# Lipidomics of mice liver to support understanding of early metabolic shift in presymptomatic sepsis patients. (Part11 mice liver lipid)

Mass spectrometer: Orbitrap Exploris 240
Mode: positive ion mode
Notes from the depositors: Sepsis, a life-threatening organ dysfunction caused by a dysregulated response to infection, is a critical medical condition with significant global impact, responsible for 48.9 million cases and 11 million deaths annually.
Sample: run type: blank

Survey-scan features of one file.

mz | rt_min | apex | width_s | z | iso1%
772.274 | 14.38 | 2.0e5 | 5 | - | -
718.531 | 14.38 | 5.3e4 | 4 | - | -
541.451 | 14.38 | 4.8e4 | 13 | - | -
784.665 | 14.39 | 9.3e4 | 13 | - | -
684.614 | 14.39 | 7.9e4 | 22 | 1 | 50
698.630 | 14.39 | 6.2e4 | 12 | - | -
656.583 | 14.40 | 2.1e5 | 19 | 1 | 46
712.644 | 14.40 | 1.1e5 | 8 | - | -
661.538 | 14.42 | 1.4e5 | 15 | 1 | 43
677.513 | 14.42 | 8.8e4 | 7 | 1 | 42
294.867 | 14.42 | 6.0e4 | 45 | - | -
1013.749 | 14.42 | 5.2e4 | 9 | - | -
585.443 | 14.42 | 4.9e4 | 9 | - | -
673.495 | 14.43 | 5.5e4 | 9 | - | -
776.574 | 14.43 | 4.7e4 | 3 | - | -
593.453 | 14.44 | 5.5e4 | 18 | - | -
767.563 | 14.44 | 5.0e4 | 5 | - | -
1424.446 | 14.45 | 8.4e4 | 5 | 1 | 109
830.608 | 14.45 | 6.6e4 | 13 | - | -
604.456 | 14.45 | 5.9e4 | 6 | - | -
476.839 | 14.45 | 5.3e4 | 40 | - | -
1411.410 | 14.46 | 7.0e4 | 4 | 1 | 67
933.693 | 14.46 | 6.9e4 | 25 | - | -
955.704 | 14.46 | 6.0e4 | 7 | - | -
661.495 | 14.46 | 5.1e4 | 27 | - | -
1062.781 | 14.46 | 5.0e4 | 7 | - | -
595.372 | 14.46 | 4.6e4 | 13 | - | -
656.494 | 14.49 | 4.7e4 | 9 | - | -
1101.315 | 14.49 | 4.7e4 | 14 | - | -
549.918 | 14.49 | 4.6e4 | 13 | - | -
784.573 | 14.50 | 5.5e4 | 14 | - | -
691.506 | 14.50 | 5.0e4 | 17 | - | -
682.515 | 14.50 | 5.0e4 | 11 | - | -
380.337 | 14.52 | 6.7e4 | 80 | - | -
591.555 | 14.53 | 6.2e4 | 49 | - | -
643.151 | 14.53 | 5.6e4 | 38 | - | -
836.621 | 14.53 | 5.2e4 | 6 | - | -
1206.311 | 14.54 | 5.6e4 | 3 | - | -
762.562 | 14.55 | 6.4e4 | 15 | - | -
557.349 | 14.55 | 6.2e4 | 29 | - | -
898.667 | 14.55 | 5.8e4 | 22 | - | -
963.323 | 14.56 | 1.3e5 | 3 | 1 | 59
962.322 | 14.56 | 9.5e4 | 3 | - | -
952.706 | 14.56 | 4.9e4 | 10 | - | -
956.707 | 14.56 | 4.6e4 | 5 | - | -
776.573 | 14.57 | 7.1e4 | 9 | - | -
847.618 | 14.58 | 5.7e4 | 8 | - | -
1188.375 | 14.59 | 9.9e4 | 4 | 1 | 105
817.942 | 14.59 | 7.4e4 | 33 | - | -
996.604 | 14.59 | 5.8e4 | 41 | - | -
521.829 | 14.59 | 5.6e4 | 22 | - | -
312.362 | 14.59 | 5.6e4 | 61 | - | -
820.603 | 14.59 | 5.5e4 | 19 | - | -
584.438 | 14.59 | 5.3e4 | 32 | - | -
914.679 | 14.60 | 6.0e4 | 12 | - | -
760.552 | 14.60 | 5.8e4 | 8 | - | -
584.358 | 14.60 | 4.8e4 | 18 | - | -
636.980 | 14.61 | 6.2e4 | 49 | - | -
927.684 | 14.61 | 5.9e4 | 15 | - | -
894.999 | 14.61 | 5.8e4 | 17 | - | -
631.895 | 14.61 | 5.7e4 | 13 | - | -
746.560 | 14.63 | 5.9e4 | 28 | - | -
604.456 | 14.63 | 5.3e4 | 12 | - | -
705.519 | 14.63 | 4.6e4 | 7 | - | -
856.636 | 14.64 | 6.5e4 | 48 | - | -
674.503 | 14.64 | 5.3e4 | 11 | - | -
1043.272 | 14.64 | 5.2e4 | 5 | - | -
594.602 | 14.64 | 5.0e4 | 23 | - | -
782.238 | 14.65 | 5.0e4 | 6 | - | -
768.670 | 14.66 | 7.4e4 | 13 | 1 | 59
796.703 | 14.66 | 6.6e4 | 15 | - | -
301.142 | 14.67 | 7.0e4 | 46 | - | -
687.508 | 14.67 | 6.6e4 | 38 | - | -
797.582 | 14.67 | 4.8e4 | 17 | - | -
726.532 | 14.67 | 4.7e4 | 9 | - | -
565.603 | 14.68 | 6.6e4 | 5 | - | -
550.843 | 14.68 | 4.7e4 | 26 | - | -
573.360 | 14.69 | 5.3e4 | 40 | - | -
779.586 | 14.69 | 4.8e4 | 7 | - | -
834.614 | 14.69 | 4.7e4 | 3 | - | -
638.692 | 14.70 | 5.9e4 | 6 | - | -
837.620 | 14.72 | 4.7e4 | 11 | - | -
811.604 | 14.75 | 6.6e4 | 33 | - | -
1013.750 | 14.75 | 5.9e4 | 9 | - | -
579.362 | 14.76 | 4.6e4 | 10 | - | -
775.566 | 14.76 | 4.6e4 | 15 | - | -
846.292 | 14.77 | 1.4e5 | 6 | - | -
847.293 | 14.77 | 1.3e5 | 5 | 1 | 79
642.603 | 14.77 | 1.0e5 | 7 | 1 | 48
803.590 | 14.77 | 6.1e4 | 26 | - | -
786.576 | 14.77 | 4.9e4 | 7 | - | -
663.531 | 14.78 | 1.3e5 | 5 | 1 | 61
812.697 | 14.78 | 7.7e4 | 9 | 1 | 60
607.567 | 14.78 | 7.1e4 | 5 | - | -
387.215 | 14.80 | 5.0e4 | 34 | - | -
776.573 | 14.82 | 6.6e4 | 12 | - | -
427.267 | 14.82 | 4.7e4 | 40 | - | -
913.746 | 14.84 | 1.6e5 | 7 | 1 | 55
964.854 | 14.84 | 8.2e4 | 5 | 1 | 86
782.578 | 14.84 | 6.4e4 | 34 | - | -
